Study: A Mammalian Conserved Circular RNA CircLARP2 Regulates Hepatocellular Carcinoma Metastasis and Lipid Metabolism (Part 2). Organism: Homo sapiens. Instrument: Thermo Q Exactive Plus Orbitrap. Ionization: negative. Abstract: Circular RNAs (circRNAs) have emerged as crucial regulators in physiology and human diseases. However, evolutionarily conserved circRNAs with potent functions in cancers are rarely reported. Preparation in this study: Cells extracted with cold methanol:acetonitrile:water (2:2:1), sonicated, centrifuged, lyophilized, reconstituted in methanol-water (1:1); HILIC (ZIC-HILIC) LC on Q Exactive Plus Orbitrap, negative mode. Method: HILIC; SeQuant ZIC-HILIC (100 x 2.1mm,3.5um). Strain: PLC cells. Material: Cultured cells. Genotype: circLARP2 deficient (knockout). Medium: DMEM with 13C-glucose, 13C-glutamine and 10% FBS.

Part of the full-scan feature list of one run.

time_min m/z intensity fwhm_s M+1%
11.20 724.873 2.1e6 35 -
11.20 116.921 1.4e6 7 -
11.21 792.860 1.4e6 20 -
11.33 116.921 1.3e6 7 -
11.33 102.957 1.1e6 26 -
11.34 578.869 1.4e6 36 -
11.46 116.921 1.1e6 6 -
11.48 116.921 1.1e6 2 -
11.52 116.921 1.2e6 14 -
11.76 465.304 2.4e6 13 -
11.76 102.932 1.2e6 16 -
11.76 116.921 1.1e6 6 -
11.81 102.957 1.1e6 14 -
11.87 656.885 3.7e6 59 -
11.87 724.873 2.6e6 58 -
11.87 374.906 1.5e6 62 -
11.87 860.848 1.2e6 55 -
11.87 646.856 1.1e6 59 -
11.87 116.921 1.1e6 8 -
11.87 129.976 1.0e6 18 -
12.02 384.935 1.1e7 63 -
12.02 442.894 1.6e6 61 9
12.03 510.881 1.6e6 59 -
12.04 102.932 1.2e6 7 -
12.05 588.898 6.7e6 59 -
12.05 306.919 2.8e6 62 5
12.05 578.869 1.5e6 59 -
12.05 102.957 1.2e6 32 -
12.12 129.976 1.2e6 17 -
12.12 102.932 1.0e6 1 -
12.15 102.932 1.2e6 2 -
12.21 238.932 2.3e6 64 -
12.21 102.932 1.0e6 3 -
12.21 249.964 1.1e6 63 -
12.22 792.860 1.7e6 57 -
12.23 112.985 2.4e7 105 -
12.23 248.960 2.1e7 102 -
12.23 316.948 1.8e7 63 6
12.23 452.923 1.0e7 62 -
12.23 520.910 8.4e6 60 -
12.23 180.973 7.1e6 103 -
12.23 102.932 1.0e6 2 -
12.23 129.976 9.8e5 6 -
12.23 116.921 9.5e5 3 -
12.27 116.921 1.0e6 1 -
12.35 129.976 9.9e5 11 -
12.38 102.932 1.0e6 5 -
12.62 116.921 1.1e6 21 -
12.77 116.921 1.0e6 4 -
12.78 886.545 6.6e6 17 49
12.78 883.535 3.2e6 20 57
12.78 860.529 2.4e6 17 46
12.78 857.519 1.8e6 20 54
12.78 870.563 1.5e6 20 54
12.78 868.556 1.2e6 13 74
12.90 116.921 1.0e6 20 -
13.18 773.533 1.1e6 13 49
13.50 156.895 1.5e6 19 -
13.56 164.895 1.0e6 19 -
13.57 162.893 2.5e6 22 -
13.58 116.921 1.2e6 29 -
13.60 160.892 1.7e6 22 -
13.60 181.054 8.9e6 19 7
13.60 159.894 1.6e6 22 -
13.60 176.909 1.5e6 22 -
13.60 173.909 1.0e6 19 -
13.60 161.894 9.7e5 21 -
13.62 197.049 2.2e6 16 9
13.62 195.033 1.8e6 17 -
13.62 102.932 1.3e6 18 -
13.62 174.908 1.1e6 19 -
13.63 885.550 1.1e7 15 56
13.63 888.560 9.4e6 14 52
13.63 898.594 5.5e6 13 90
13.63 897.590 5.3e6 13 -
13.63 895.584 4.4e6 13 91
13.63 902.607 3.4e6 15 47
13.63 893.577 2.8e6 13 -
13.63 894.580 2.6e6 13 -
13.63 956.548 1.1e6 10 50
13.66 112.985 2.0e7 12 3
13.66 316.948 1.0e7 7 -
13.66 384.935 5.4e6 7 -
13.66 452.923 4.7e6 7 -
13.66 520.910 3.7e6 7 -
13.66 588.898 2.9e6 7 12
13.66 864.560 2.4e6 8 48
13.66 656.885 1.4e6 7 11
13.66 953.537 1.3e6 9 54
13.66 861.550 1.1e6 9 -
13.69 248.960 1.4e7 8 5
13.69 180.973 4.9e6 8 -
13.70 109.052 9.5e5 3 5
13.71 217.952 2.0e6 3 -
13.71 173.962 1.5e6 3 -
13.71 245.984 1.4e6 3 -
13.74 294.953 3.6e6 2 16
13.74 362.941 3.3e6 2 16
13.74 464.878 9.6e5 2 -
13.74 158.978 2.0e7 1 13
13.74 226.966 7.2e6 2 12
13.74 328.904 3.9e6 2 -
13.74 396.891 3.7e6 2 6
13.74 260.916 2.4e6 2 4
13.74 130.983 1.5e6 2 13
13.74 330.899 1.5e6 2 7
13.74 144.999 1.4e6 2 11
13.75 114.989 4.3e6 2 14
13.75 442.884 1.3e6 2 22
13.76 158.978 2.0e7 1 2
13.76 146.923 8.2e6 3 2
13.76 192.929 7.2e6 2 3
13.76 306.909 4.5e6 2 13
13.76 272.959 3.8e6 2 25
13.76 102.933 3.5e6 3 -
13.76 104.929 1.8e6 3 -
13.76 292.930 1.4e6 2 10
13.76 326.880 4.1e6 3 -
13.76 340.859 2.7e6 3 -
13.76 328.876 2.7e6 2 -
13.76 342.855 2.2e6 3 7
13.76 378.918 1.3e6 8 -
13.76 282.890 1.3e6 3 -
13.76 356.924 1.1e6 2 16
13.76 526.849 1.1e6 2 -
13.77 288.936 1.1e7 2 14
13.77 390.874 3.6e6 4 7
13.77 458.862 2.2e6 4 8
13.77 310.931 1.8e6 8 6
13.77 538.805 1.4e6 2 20
13.77 436.866 1.0e6 2 23
13.77 418.894 1.7e6 2 20
13.78 174.956 9.3e7 3 3
13.78 304.914 5.3e7 2 6
13.78 322.887 1.4e7 3 -
13.78 160.977 1.2e7 3 4
13.78 434.872 1.1e7 2 8
13.78 189.008 9.8e6 3 6
13.78 242.943 7.4e6 6 4
13.78 372.901 6.1e6 3 6
13.78 452.845 6.0e6 2 12
13.78 502.859 5.6e6 2 10
13.78 324.882 5.5e6 3 6
13.78 520.832 4.2e6 2 12
13.78 440.889 4.0e6 4 -
13.78 308.906 2.8e6 3 4
13.78 146.961 2.8e6 4 -
13.78 564.830 2.4e6 2 6
13.78 588.820 2.4e6 3 17
13.78 278.897 2.1e6 3 -
13.78 319.889 2.1e6 3 -
13.78 178.949 2.0e6 3 -
13.78 582.803 2.0e6 2 12
13.78 323.883 2.0e6 2 12
13.78 650.790 1.8e6 2 17
13.78 276.881 1.7e6 3 -
13.78 392.869 1.3e6 4 -
13.78 470.817 1.3e6 3 23
13.78 232.891 1.2e6 3 -
13.78 146.997 1.1e6 3 -
13.78 438.864 1.1e6 2 -
13.78 570.847 2.9e6 3 11
13.78 632.817 2.0e6 2 10
13.78 508.876 1.2e6 5 -
13.83 180.973 2.2e6 4 -
13.87 164.927 1.6e6 8 -
13.87 191.946 1.2e6 6 -
13.87 146.966 1.2e6 3 -
13.87 162.839 1.0e6 3 7
13.87 160.842 1.0e6 2 -
13.87 248.960 9.9e5 4 -
13.88 134.895 3.4e6 6 -
13.88 169.834 1.1e6 7 -
13.88 167.837 9.9e5 6 -
13.88 192.993 1.9e6 9 5
13.88 136.892 9.9e5 5 -
13.90 102.932 1.1e6 14 -
13.90 116.928 2.4e7 5 -
13.90 200.859 4.5e6 2 -
13.90 117.929 2.6e6 4 9
13.90 199.851 2.6e6 2 23
13.90 114.934 1.3e6 4 -
13.90 201.859 9.8e5 2 -
13.91 160.977 1.2e6 6 -
13.91 132.868 7.0e6 9 -
13.91 134.865 6.4e6 7 -
13.91 144.923 1.7e6 7 -
13.93 136.863 1.9e6 9 -
13.94 150.983 1.7e6 13 -
14.00 178.978 6.6e6 20 4
14.04 206.973 1.6e6 38 -
14.05 221.947 6.0e6 13 4
14.05 249.978 5.0e6 15 7
14.05 239.949 1.6e6 13 -
14.05 239.903 1.5e6 45 -
14.05 177.957 1.1e6 13 -
14.05 201.889 9.5e5 13 -
14.05 211.918 1.6e6 13 -
14.08 135.902 2.8e6 25 -
14.09 137.899 9.6e5 25 -
